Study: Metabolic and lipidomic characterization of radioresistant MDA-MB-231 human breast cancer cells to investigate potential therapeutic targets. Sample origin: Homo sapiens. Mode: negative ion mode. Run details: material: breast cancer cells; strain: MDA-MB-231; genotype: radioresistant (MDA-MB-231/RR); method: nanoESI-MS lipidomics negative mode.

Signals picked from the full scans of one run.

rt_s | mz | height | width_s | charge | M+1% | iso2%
42 | 719.6 | 5.0e3 | 9 | - | - | -
42 | 887.6 | 5.0e3 | 10 | - | - | -
42 | 593.1 | 4.3e3 | 4 | - | - | -
42 | 617.3 | 4.2e3 | 5 | 1 | 43 | -
42 | 644.1 | 3.3e3 | 5 | - | - | -
42 | 538.0 | 5.5e3 | 15 | - | - | -
42 | 587.9 | 5.3e3 | 14 | - | - | -
42 | 766.6 | 3.9e3 | 5 | - | - | -
42 | 863.6 | 3.8e3 | 4 | - | - | -
42 | 749.6 | 3.5e3 | 13 | - | - | -
42 | 618.4 | 3.1e3 | 1 | - | - | -
43 | 608.0 | 6.2e3 | 3 | - | - | -
43 | 785.0 | 5.4e3 | 8 | - | - | -
43 | 611.6 | 5.1e3 | 5 | - | - | -
43 | 790.3 | 5.1e3 | 8 | - | - | -
43 | 614.2 | 4.6e3 | 5 | - | - | -
43 | 557.8 | 3.9e3 | 8 | - | - | -
43 | 597.8 | 3.8e3 | 8 | - | - | -
43 | 641.8 | 3.2e3 | 3 | 1 | 57 | -
43 | 748.1 | 2.9e3 | 2 | - | - | -
43 | 764.5 | 2.9e3 | 3 | - | - | -
43 | 1085.4 | 2.9e3 | 9 | - | - | -
43 | 760.7 | 6.9e3 | 8 | - | - | -
43 | 835.6 | 6.2e3 | 2 | 1 | 42 | -
43 | 639.3 | 3.7e3 | 10 | - | - | -
43 | 631.2 | 3.6e3 | 2 | - | - | -
43 | 626.1 | 3.3e3 | 2 | - | - | -
43 | 578.6 | 3.3e3 | 1 | - | - | -
43 | 656.0 | 3.2e3 | 6 | - | - | -
43 | 606.0 | 4.5e3 | 3 | - | - | -
43 | 1069.3 | 4.3e3 | 1 | - | - | -
43 | 1066.0 | 3.9e3 | 3 | - | - | -
43 | 590.8 | 3.2e3 | 4 | - | - | -
43 | 1069.0 | 3.2e3 | 4 | - | - | -
43 | 556.9 | 4.4e3 | 2 | - | - | -
43 | 559.6 | 4.4e3 | 5 | - | - | -
43 | 618.0 | 4.2e3 | 8 | - | - | -
43 | 1068.8 | 3.7e3 | 16 | - | - | -
43 | 1086.2 | 3.1e3 | 18 | 1 | 98 | -
43 | 613.8 | 5.7e3 | 4 | - | - | -
